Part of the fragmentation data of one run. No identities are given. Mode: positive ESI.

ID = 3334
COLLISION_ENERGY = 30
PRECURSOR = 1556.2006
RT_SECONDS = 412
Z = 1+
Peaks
75.1943 9; 81.0699 11; 95.0856 12; 96.5100 8; 97.1010 8; 97.2028 9; 146.1591 9; 169.7516 11; 304.1960 38; 341.0704 9
391.3199 45; 392.2943 23; 436.0546 10; 489.4353 9; 633.5822 100; 701.1519 11; 713.0858 16; 1391.2267 11

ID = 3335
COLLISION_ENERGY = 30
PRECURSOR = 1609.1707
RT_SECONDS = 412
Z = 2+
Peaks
94.2054 2; 167.9797 15; 184.0740 3; 185.9896 5; 304.2257 6; 413.3777 2; 783.5263 4; 784.5245 4; 798.1331 3; 826.5684 100
827.5705 85; 1126.4274 3; 1266.2750 3; 1266.6337 2; 1350.0898 2; 1387.9337 3; 2169.9722 3; 2365.8877 3; 3203.9451 3

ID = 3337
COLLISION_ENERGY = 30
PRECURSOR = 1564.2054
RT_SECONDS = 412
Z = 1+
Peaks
79.0545 7; 81.0700 14; 83.0855 5; 91.0543 2; 93.0702 8; 95.0853 14; 97.1013 3; 105.0699 2; 107.0857 6; 109.1015 6
121.1013 3; 135.1169 5; 294.3168 12; 304.2158 6; 307.2999 7; 391.2769 2; 391.3205 100; 391.3793 2; 392.2924 37; 641.5864 13
711.1672 2; 782.6017 6

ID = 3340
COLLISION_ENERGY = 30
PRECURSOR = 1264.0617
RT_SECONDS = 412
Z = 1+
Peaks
90.9806 3; 147.1370 3; 242.7938 3; 304.1895 3; 304.2227 7; 312.3235 2; 642.5768 5; 643.5244 100

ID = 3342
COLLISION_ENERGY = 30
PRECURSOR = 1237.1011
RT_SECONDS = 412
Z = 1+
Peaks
75.9035 1; 260.0999 1; 304.2110 5; 563.6940 1; 616.5641 100; 642.5757 6; 643.5206 20

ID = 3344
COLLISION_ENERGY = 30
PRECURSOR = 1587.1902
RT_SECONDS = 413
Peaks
78.3924 5; 83.0855 6; 96.4652 5; 109.1008 8; 120.9660 36; 147.2033 6; 164.0085 39; 253.4183 6; 294.7294 5; 304.2048 40
371.7011 6; 437.7249 7; 493.2690 7; 538.2975 6; 656.9609 7; 712.9269 9; 761.5414 33; 762.5486 28; 804.5873 100; 805.5897 84
1457.9249 6

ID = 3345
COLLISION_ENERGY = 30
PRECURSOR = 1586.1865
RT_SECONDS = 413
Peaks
81.0696 4; 120.9661 26; 145.9978 3; 164.0087 25; 230.5742 3; 265.8717 3; 304.2214 12; 307.2989 6; 346.0595 3; 483.8115 4
493.2661 12; 663.5639 7; 761.5477 27; 803.8413 4; 804.5859 100; 1216.9866 4

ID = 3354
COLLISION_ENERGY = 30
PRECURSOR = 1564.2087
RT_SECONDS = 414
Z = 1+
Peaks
81.0697 9; 81.6859 5; 93.0702 7; 95.0857 9; 97.0671 6; 107.0856 7; 158.0426 6; 158.2261 7; 180.9523 6; 304.2003 30
345.3870 6; 391.3209 100; 392.2834 17; 392.3306 22; 669.1576 6; 710.9072 8; 764.8391 7; 948.9789 6; 1355.9651 7

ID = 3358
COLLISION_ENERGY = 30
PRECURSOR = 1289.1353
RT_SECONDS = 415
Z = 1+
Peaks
304.2091 11; 642.5804 4; 643.5168 5; 668.5944 100; 669.5990 10; 710.6962 4; 828.3745 3; 1040.8757 3; 1128.5328 2

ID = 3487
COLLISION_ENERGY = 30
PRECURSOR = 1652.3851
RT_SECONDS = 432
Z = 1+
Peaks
75.6889 5; 86.0965 55; 131.4890 5; 146.9821 41; 170.3655 5; 175.0723 6; 198.0903 6; 304.2200 24; 392.3885 6; 470.4254 6
654.6147 99; 655.6179 64; 778.6091 80; 779.6163 48; 837.6808 100; 838.6829 100; 1460.8833 6

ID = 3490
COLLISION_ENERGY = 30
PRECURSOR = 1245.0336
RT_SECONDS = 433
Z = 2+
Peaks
72.7319 2; 86.0964 29; 86.5087 2; 135.1680 2; 146.9818 20; 195.9535 2; 198.0879 2; 241.7667 2; 304.2189 5; 654.6160 90
655.6182 32; 777.0586 2; 778.6080 81; 779.6096 28; 837.6816 100; 838.6865 40; 839.6876 4; 883.6988 2; 902.4689 2; 948.4532 2
1652.3385 7; 1653.3678 7

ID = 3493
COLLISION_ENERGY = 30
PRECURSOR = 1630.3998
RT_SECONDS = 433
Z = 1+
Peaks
71.0732 1; 86.0965 7; 104.1066 1; 124.9998 4; 184.0734 100; 185.0770 6; 304.2138 3; 815.7000 6; 816.7078 6

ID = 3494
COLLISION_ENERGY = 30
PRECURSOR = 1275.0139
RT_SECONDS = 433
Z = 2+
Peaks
86.0968 29; 92.8235 3; 127.7049 3; 146.9817 19; 198.4694 3; 275.0000 3; 295.0613 3; 304.1998 11; 328.7781 3; 363.1940 3
654.6160 68; 655.6176 35; 710.7714 5; 746.1541 3; 778.6069 58; 779.6118 37; 780.6178 4; 837.6819 100; 838.6858 53; 839.6807 7
1424.0538 4; 1711.3246 4

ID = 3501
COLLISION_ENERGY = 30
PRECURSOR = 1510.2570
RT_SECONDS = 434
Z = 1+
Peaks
85.6687 19; 99.4070 19; 119.4403 20; 146.5980 22; 172.1908 19; 198.1570 20; 203.6301 23; 218.2701 19; 304.2007 100; 484.1838 21
654.6050 64; 778.5965 33; 779.6159 31; 825.5892 22; 837.6768 40; 838.6872 36

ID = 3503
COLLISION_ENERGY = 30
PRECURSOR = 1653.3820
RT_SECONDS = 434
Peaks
71.0734 5; 71.1145 4; 86.0966 46; 99.8544 3; 146.9822 39; 198.0899 5; 220.7384 3; 265.9882 3; 304.1967 16; 304.2390 6
319.9951 3; 411.1206 3; 654.6149 96; 655.6180 74; 713.4937 6; 713.6216 4; 778.6089 56; 779.6086 47; 837.6840 100; 838.6840 72
911.0133 3; 1585.6719 4

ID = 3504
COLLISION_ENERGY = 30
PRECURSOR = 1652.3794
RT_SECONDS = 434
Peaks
72.7322 2; 86.0963 16; 93.0727 2; 146.9818 11; 255.7258 2; 304.2085 10; 654.4991 3; 654.6161 67; 710.8088 2; 778.6083 53
837.5108 4; 837.6819 100; 906.7157 2

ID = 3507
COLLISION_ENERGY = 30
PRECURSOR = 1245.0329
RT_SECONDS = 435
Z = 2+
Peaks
86.0965 27; 93.0788 3; 146.9817 22; 158.8992 3; 198.0890 3; 203.0296 3; 304.2043 13; 654.6166 77; 655.6184 31; 778.6094 76
779.6149 27; 789.5483 3; 799.8817 3; 837.6818 100; 838.6835 46; 839.6854 3; 905.1254 3; 1653.3629 4

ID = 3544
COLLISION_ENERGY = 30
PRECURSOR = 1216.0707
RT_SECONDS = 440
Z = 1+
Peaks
304.1961 1; 619.5266 100

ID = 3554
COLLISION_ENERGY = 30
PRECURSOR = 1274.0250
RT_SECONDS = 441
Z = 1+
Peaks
71.1028 5; 80.1048 5; 80.9479 100; 121.0511 5; 121.9251 5; 189.1993 5; 220.2395 5; 304.2068 31; 381.8021 5; 619.5270 23
710.6834 7

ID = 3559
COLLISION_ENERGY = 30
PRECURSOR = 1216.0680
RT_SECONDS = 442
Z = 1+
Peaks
154.8737 1; 619.5270 100

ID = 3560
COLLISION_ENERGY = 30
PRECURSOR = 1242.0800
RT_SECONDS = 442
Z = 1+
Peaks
80.0348 5; 90.9973 5; 304.1940 15; 304.2342 9; 311.1951 4; 347.9225 5; 374.8304 5; 562.3685 5; 619.5253 55; 645.5435 100

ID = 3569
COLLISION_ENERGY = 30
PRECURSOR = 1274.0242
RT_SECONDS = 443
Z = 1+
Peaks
80.9478 100; 252.7229 5; 304.1876 9; 304.2284 15; 496.4243 5; 619.5231 29; 638.2661 7; 662.4434 5; 911.9440 5

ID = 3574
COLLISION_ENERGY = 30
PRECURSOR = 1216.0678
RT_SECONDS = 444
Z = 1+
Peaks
154.8739 1; 619.5267 100

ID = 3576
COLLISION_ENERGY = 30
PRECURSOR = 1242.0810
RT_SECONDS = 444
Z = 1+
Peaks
242.9319 1; 304.2024 5; 351.2195 1; 481.7372 1; 619.5262 56; 645.5420 100

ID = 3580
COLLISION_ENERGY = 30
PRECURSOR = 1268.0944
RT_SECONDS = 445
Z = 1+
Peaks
170.2037 5; 304.1860 9; 304.2268 17; 351.8871 5; 429.6764 5; 636.7272 6; 645.5418 100; 659.9743 5; 671.5559 18

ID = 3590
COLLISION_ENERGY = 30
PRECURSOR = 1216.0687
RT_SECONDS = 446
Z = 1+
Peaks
84.0061 3; 241.7480 4; 304.2194 15; 381.7277 3; 619.5279 100; 1057.4857 4; 1084.9747 4

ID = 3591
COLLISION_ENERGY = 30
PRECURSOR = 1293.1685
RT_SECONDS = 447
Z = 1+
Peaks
133.0552 2; 145.8504 2; 304.2029 8; 645.5421 6; 670.6102 100; 710.6736 2

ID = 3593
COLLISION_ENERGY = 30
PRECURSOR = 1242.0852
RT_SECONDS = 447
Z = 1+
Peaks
89.9790 4; 195.0437 4; 205.9042 4; 301.9674 4; 304.1991 13; 619.5256 47; 645.5414 100; 712.9802 4

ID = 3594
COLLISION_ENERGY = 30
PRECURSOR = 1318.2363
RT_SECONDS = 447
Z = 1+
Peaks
304.1978 3; 304.2316 1; 477.0252 1; 488.7602 1; 519.7753 1; 670.6111 100; 710.7935 1; 1070.0527 1

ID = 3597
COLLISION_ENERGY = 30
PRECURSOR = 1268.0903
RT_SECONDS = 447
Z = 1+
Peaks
89.9486 6; 304.2063 32; 331.9825 7; 540.9499 7; 642.3549 7; 644.5962 11; 645.5364 100; 670.6042 56; 671.6150 69; 710.6860 12
1070.7653 8; 1158.6881 8

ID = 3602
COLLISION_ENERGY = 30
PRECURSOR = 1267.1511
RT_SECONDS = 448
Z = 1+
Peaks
126.9067 4; 187.0851 4; 239.1139 4; 304.2061 19; 462.0505 4; 644.5946 71; 670.6096 100; 710.6943 4; 881.0721 5

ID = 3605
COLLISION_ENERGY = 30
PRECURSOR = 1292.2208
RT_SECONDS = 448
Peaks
82.9951 1; 151.0251 1; 304.2106 6; 430.8599 1; 609.2473 1; 644.5953 57; 670.6111 100; 710.7171 2

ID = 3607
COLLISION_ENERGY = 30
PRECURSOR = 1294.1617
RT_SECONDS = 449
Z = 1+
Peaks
122.9875 2; 304.2209 6; 318.6610 2; 535.3744 2; 548.3593 2; 644.5944 14; 645.6021 22; 646.5961 9; 670.6109 67; 671.6148 100
672.6229 20; 710.8062 2; 720.4601 2; 772.8087 2

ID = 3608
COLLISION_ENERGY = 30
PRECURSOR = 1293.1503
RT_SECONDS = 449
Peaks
304.2188 4; 644.4765 1; 644.5947 26; 645.6013 20; 670.6111 100; 671.4907 1; 671.6146 38; 710.7328 1; 1251.7267 1

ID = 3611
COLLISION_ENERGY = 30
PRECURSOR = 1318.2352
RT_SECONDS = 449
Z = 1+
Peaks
74.5089 3; 74.5143 1; 167.6441 1; 670.6106 100

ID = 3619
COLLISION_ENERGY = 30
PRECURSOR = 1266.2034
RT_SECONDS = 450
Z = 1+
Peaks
77.0978 2; 80.9002 2; 238.2367 2; 302.0175 2; 304.2180 8; 338.9549 2; 436.6940 2; 644.4741 3; 644.5956 100; 927.9632 2

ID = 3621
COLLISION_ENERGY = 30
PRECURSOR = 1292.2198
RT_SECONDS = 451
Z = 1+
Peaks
304.2107 4; 644.5953 54; 670.6111 100; 670.7230 1

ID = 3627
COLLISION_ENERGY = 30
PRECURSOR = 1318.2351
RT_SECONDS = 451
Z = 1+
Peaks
304.2198 3; 670.6106 100

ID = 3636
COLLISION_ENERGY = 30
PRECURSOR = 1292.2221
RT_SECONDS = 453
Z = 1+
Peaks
288.1332 4; 304.1921 9; 347.4070 4; 382.6579 4; 502.4635 5; 644.5928 65; 670.6118 100; 739.2677 5; 750.5048 5; 1096.9175 4

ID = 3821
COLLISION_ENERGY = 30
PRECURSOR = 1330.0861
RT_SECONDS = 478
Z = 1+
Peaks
80.9479 100; 163.0445 4; 304.2044 17; 331.6902 3; 581.7748 4; 602.7440 4; 647.5609 33; 691.3512 4; 710.9195 4; 910.9464 4

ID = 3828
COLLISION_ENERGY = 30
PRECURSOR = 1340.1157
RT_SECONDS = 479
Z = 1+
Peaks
229.1003 7; 304.1925 18; 304.2324 15; 647.5590 100; 711.4985 10; 795.5981 10; 977.0752 10

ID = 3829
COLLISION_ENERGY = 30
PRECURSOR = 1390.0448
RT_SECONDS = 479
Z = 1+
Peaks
223.9707 7; 304.2236 24; 317.2361 8; 389.8977 7; 647.5600 100; 648.5589 16; 649.5544 12; 710.8832 11; 929.8368 8; 1076.9795 8

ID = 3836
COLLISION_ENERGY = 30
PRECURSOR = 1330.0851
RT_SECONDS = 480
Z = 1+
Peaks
80.9479 100; 151.9198 2; 304.1917 4; 304.2288 4; 647.5582 30

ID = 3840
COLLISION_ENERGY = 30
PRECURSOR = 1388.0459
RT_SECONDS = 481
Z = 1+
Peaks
115.0572 7; 304.2226 24; 647.5612 100; 710.9448 11; 776.7105 7

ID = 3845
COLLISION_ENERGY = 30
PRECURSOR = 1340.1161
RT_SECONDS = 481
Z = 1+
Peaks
173.7915 7; 304.2026 41; 647.5587 100; 710.8456 10; 1033.2789 9

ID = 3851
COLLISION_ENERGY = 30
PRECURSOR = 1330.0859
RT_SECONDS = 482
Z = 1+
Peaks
80.9479 100; 99.0896 2; 105.9781 2; 201.8502 2; 258.7787 3; 304.2203 9; 313.3083 2; 471.6557 2; 647.5582 26; 710.9727 3
1309.8719 2

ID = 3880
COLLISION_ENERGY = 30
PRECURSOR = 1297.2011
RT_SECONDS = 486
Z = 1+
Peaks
143.8181 1; 228.1716 1; 304.1786 2; 304.2156 8; 507.6704 2; 647.5594 3; 672.6261 100

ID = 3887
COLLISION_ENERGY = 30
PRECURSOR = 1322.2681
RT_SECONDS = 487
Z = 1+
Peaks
122.1449 1; 168.1490 2; 304.2248 3; 433.7006 1; 535.2668 1; 568.0248 2; 672.6257 100; 762.8391 1; 1229.0350 2

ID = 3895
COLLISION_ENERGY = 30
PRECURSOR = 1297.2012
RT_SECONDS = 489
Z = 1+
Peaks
304.1911 2; 304.2314 1; 647.5602 6; 672.6261 100; 672.7362 1

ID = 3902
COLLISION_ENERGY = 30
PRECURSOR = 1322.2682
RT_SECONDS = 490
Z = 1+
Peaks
92.0436 1; 138.9678 1; 178.8251 1; 210.1983 1; 304.2012 4; 569.3090 1; 672.6264 100; 672.7386 1; 833.2188 1

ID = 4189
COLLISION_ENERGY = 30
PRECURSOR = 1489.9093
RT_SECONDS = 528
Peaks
89.1164 3; 124.9373 3; 164.9313 3; 198.9743 13; 260.9305 18; 278.9405 24; 300.9234 13; 304.1978 13; 340.9534 4; 435.1869 14
461.2036 34; 517.2311 3; 571.1822 17; 593.1583 9; 597.1956 53; 619.1805 24; 771.4505 5; 873.4032 44; 899.4183 45; 1187.6646 4
1209.6876 10; 1489.9113 100

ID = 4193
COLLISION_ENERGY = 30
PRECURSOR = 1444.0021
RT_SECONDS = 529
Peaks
81.0700 28; 93.9722 20; 161.1314 25; 188.1528 20; 304.2041 100; 574.4907 39; 600.5016 42; 1253.2527 27

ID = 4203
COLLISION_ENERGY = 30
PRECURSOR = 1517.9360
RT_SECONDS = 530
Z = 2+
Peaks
81.0699 10; 95.0851 8; 198.9746 29; 278.9400 59; 296.9509 29; 304.1959 23; 304.2361 9; 322.6298 6; 461.2027 9; 462.1927 6
597.1925 7; 599.5015 24; 710.9082 7; 877.4391 9; 895.4410 30; 899.4125 8; 900.4188 8; 901.4277 19; 919.4401 24; 1022.5120 6
1517.9459 100; 1536.4728 6

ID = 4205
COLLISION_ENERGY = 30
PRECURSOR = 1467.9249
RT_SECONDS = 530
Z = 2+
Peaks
81.0699 32; 83.0855 6; 93.0700 7; 95.0858 27; 109.1012 15; 121.1013 12; 123.1172 6; 198.9745 43; 278.9406 100; 296.9512 55
304.1935 10; 461.2039 19; 573.4836 40; 597.1940 12; 599.5026 63; 600.5070 35; 741.4346 12; 851.4211 23; 869.4303 38; 877.4327 24
895.4519 37; 1467.9266 88

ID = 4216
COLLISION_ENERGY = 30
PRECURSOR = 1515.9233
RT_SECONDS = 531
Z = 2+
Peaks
99.9318 3; 168.4295 3; 187.9064 2; 198.9744 3; 260.9305 4; 278.9402 13; 300.9237 11; 304.2107 13; 340.9558 2; 461.2058 26
597.1967 56; 619.1790 32; 694.7228 2; 710.7947 2; 741.4319 3; 797.4596 11; 899.4174 100; 1213.6943 9; 1235.6826 10; 1354.6184 3
1355.0516 3; 1515.9232 98

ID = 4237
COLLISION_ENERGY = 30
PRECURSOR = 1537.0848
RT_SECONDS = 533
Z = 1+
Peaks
72.5309 4; 81.0698 8; 88.1121 100; 95.0855 7; 109.1014 7; 140.9935 5; 194.7010 5; 213.7863 4; 230.2004 5; 304.2267 19
599.5050 73; 712.1729 7

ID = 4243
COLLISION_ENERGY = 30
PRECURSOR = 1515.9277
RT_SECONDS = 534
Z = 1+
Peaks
70.5397 3; 81.2122 3; 110.5342 4; 136.7514 3; 139.0965 4; 160.2439 4; 198.9746 13; 260.9301 16; 278.9406 18; 289.5925 4
300.9223 19; 304.2138 19; 461.2043 52; 528.5742 4; 597.1968 77; 607.4399 4; 619.1789 30; 899.4183 100; 917.4216 4; 1235.6798 6
1343.7032 5; 1515.9293 70

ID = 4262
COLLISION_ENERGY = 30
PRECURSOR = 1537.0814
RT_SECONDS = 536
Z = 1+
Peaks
78.6937 5; 80.5499 6; 81.0699 9; 88.1121 100; 95.0855 7; 133.1428 5; 139.4122 5; 187.1149 5; 208.3820 6; 304.2242 16
599.5035 83; 842.1519 6

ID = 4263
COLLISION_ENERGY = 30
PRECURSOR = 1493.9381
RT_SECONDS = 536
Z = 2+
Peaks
79.0544 7; 81.0700 28; 93.0700 8; 95.0855 24; 109.1013 12; 121.1017 6; 123.1171 8; 124.9380 7; 133.1013 6; 142.9484 7
198.9742 40; 263.2379 8; 278.9405 98; 296.9516 40; 304.2225 5; 461.2026 29; 597.2026 13; 599.5028 77; 741.4467 20; 877.4343 48
895.4471 73; 1493.9443 100

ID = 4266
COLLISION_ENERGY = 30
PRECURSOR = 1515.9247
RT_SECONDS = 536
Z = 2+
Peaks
99.9320 2; 168.4297 2; 198.9743 7; 260.9306 9; 278.9399 15; 300.9232 10; 304.2073 10; 347.1401 2; 461.2042 28; 575.2137 2
597.1983 57; 619.1761 34; 674.9714 2; 712.2326 2; 797.4718 11; 877.4324 4; 899.4180 100; 917.4221 2; 1213.6917 9; 1235.6625 10
1421.6814 2; 1515.9243 81

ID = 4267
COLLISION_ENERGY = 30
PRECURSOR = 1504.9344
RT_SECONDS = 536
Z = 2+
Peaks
81.0699 31; 95.0858 9; 198.9743 35; 260.9315 12; 278.9404 100; 296.9514 30; 304.2238 20; 461.2010 39; 597.1944 67; 599.4994 49
600.5040 10; 619.1755 27; 710.8113 10; 877.4250 28; 878.4396 9; 895.4395 34; 899.4150 83; 900.4277 10; 1493.9346 32; 1494.9333 27
1515.9058 39; 1516.9293 53

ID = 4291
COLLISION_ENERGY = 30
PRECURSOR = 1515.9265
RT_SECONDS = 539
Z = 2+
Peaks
70.2038 2; 99.9312 3; 168.4299 4; 198.9756 2; 260.9315 7; 278.9404 13; 300.9246 10; 304.2228 8; 461.2032 22; 597.1963 45
599.5048 3; 619.1788 27; 711.8010 3; 797.4846 3; 877.4415 3; 899.4186 78; 980.7901 2; 1206.1998 2; 1213.7184 7; 1235.6949 4
1352.3689 2; 1515.9249 100

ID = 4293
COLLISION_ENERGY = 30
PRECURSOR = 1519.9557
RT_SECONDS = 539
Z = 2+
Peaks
79.0542 5; 81.0698 13; 93.0700 5; 95.0855 14; 109.1013 5; 198.9742 25; 278.9411 77; 296.9511 27; 304.2114 21; 461.2030 16
597.1952 7; 599.5032 22; 625.5161 19; 767.4537 5; 877.4329 21; 895.4481 30; 901.4375 5; 903.4441 16; 921.4559 32; 1519.9529 100
2682.5281 5; 2992.9954 4

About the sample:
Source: Homo sapiens
Instrument: Thermo Q Exactive HF hybrid Orbitrap
Method: reversed phase C18, positive mode
Material: iPSC-derived cardiomyocytes
Time: 12 days
Genotype: HADHA mutant
Treatment: fatty acid supplementation
Mass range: highmz
Project: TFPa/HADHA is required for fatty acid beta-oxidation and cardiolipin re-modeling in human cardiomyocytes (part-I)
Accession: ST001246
